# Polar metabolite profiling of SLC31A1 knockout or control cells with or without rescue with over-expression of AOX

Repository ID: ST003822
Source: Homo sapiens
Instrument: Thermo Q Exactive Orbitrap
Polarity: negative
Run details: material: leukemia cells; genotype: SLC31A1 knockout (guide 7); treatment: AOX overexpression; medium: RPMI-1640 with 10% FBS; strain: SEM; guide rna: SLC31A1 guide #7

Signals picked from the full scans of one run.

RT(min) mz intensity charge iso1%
11.90 219.969 2.3e5 - -
11.90 96.004 1.9e5 - -
11.90 212.990 1.8e5 - -
11.90 449.094 1.6e5 - -
11.90 115.077 1.6e5 - -
11.90 110.000 1.5e5 - -
11.90 419.084 1.3e5 - -
11.90 185.987 1.1e5 - -
11.90 495.081 1.1e5 - -
11.90 361.054 8.3e4 - -
11.90 235.027 8.0e4 - -
11.92 197.977 1.2e6 - -
11.92 151.994 9.2e5 - -
11.92 421.063 4.9e5 1 28
11.92 98.490 2.4e5 - -
11.92 177.029 1.6e5 - -
11.92 126.986 1.6e5 - -
11.92 309.965 1.0e5 - -
11.92 112.012 1.0e5 - -
11.92 406.072 8.6e4 - -
11.92 377.053 8.2e4 - -
11.92 355.053 8.0e4 - -
11.92 397.064 7.4e4 - -
11.95 199.991 1.7e6 - -
11.95 71.014 2.1e5 - -
11.95 583.117 1.5e5 - -
11.95 164.018 1.4e5 - -
11.95 161.036 1.4e5 - -
11.95 114.020 1.3e5 - -
11.95 300.037 1.0e5 - -
11.95 169.008 9.1e4 - -
11.95 415.053 8.1e4 - -
11.95 493.085 7.8e4 - -
11.97 491.105 9.3e4 - -
11.97 338.990 5.0e5 - -
11.97 137.036 1.8e5 - -
11.97 185.082 1.3e5 - -
11.97 497.079 9.9e4 - -
11.97 539.126 7.7e4 - -
11.97 297.083 7.3e4 - -
12.00 247.010 5.1e5 - -
12.00 321.047 4.5e5 1 11
12.00 197.914 3.8e5 - -
12.00 153.947 2.5e5 - -
12.00 210.973 1.7e5 - -
12.00 201.040 1.5e5 - -
12.00 599.112 1.3e5 1 36
12.00 211.002 1.2e5 - -
12.00 185.118 1.0e5 - -
12.00 481.086 9.0e4 - -
12.00 236.998 8.2e4 - -
12.02 453.090 7.7e5 - -
12.02 359.026 4.7e5 1 18
12.02 604.071 2.0e5 1 32
12.02 333.047 1.6e6 - -
12.02 226.018 4.3e5 1 18
12.02 265.020 1.8e5 - -
12.02 185.009 1.4e5 - -
12.02 146.025 1.3e5 - -
12.02 185.987 1.3e5 - -
12.02 155.018 8.6e4 - -
12.05 375.058 1.0e5 - -
12.05 171.988 9.6e4 - -
12.05 171.030 7.7e4 - -
12.08 469.084 3.3e5 1 19
12.08 481.978 1.5e5 - -
12.08 357.047 1.2e5 - -
12.08 182.994 8.7e4 - -
12.10 154.004 2.9e5 - -
12.10 454.093 1.5e5 - -
12.10 274.057 8.7e4 - -
12.10 174.041 8.0e4 - -
12.13 263.041 2.5e5 - -
12.13 237.026 2.2e5 - -
12.13 287.041 1.9e5 - -
12.13 257.982 1.3e5 - -
12.13 165.067 1.1e5 - -
12.13 369.000 1.0e5 - -
12.13 493.064 8.5e4 - -
12.13 86.025 7.4e4 - -
12.15 173.009 1.5e6 1 7
12.15 251.470 7.4e4 - -
12.18 461.058 9.6e5 - -
12.18 380.053 9.3e5 - -
12.18 304.079 6.0e5 - -
12.18 85.030 3.5e5 - -
12.18 320.035 2.5e5 - -
12.18 286.069 1.7e5 - -
12.18 140.035 1.0e5 - -
12.18 288.036 8.9e4 - -
12.18 219.015 8.4e4 - -
12.18 339.047 7.8e4 - -
12.18 189.021 7.7e4 - -
12.20 267.072 2.9e5 - -
12.20 197.997 2.4e5 - -
12.20 247.046 1.5e5 - -
12.20 118.030 9.8e4 - -
12.20 219.051 9.6e4 - -
12.20 154.006 9.2e4 - -
12.20 197.999 8.8e4 - -
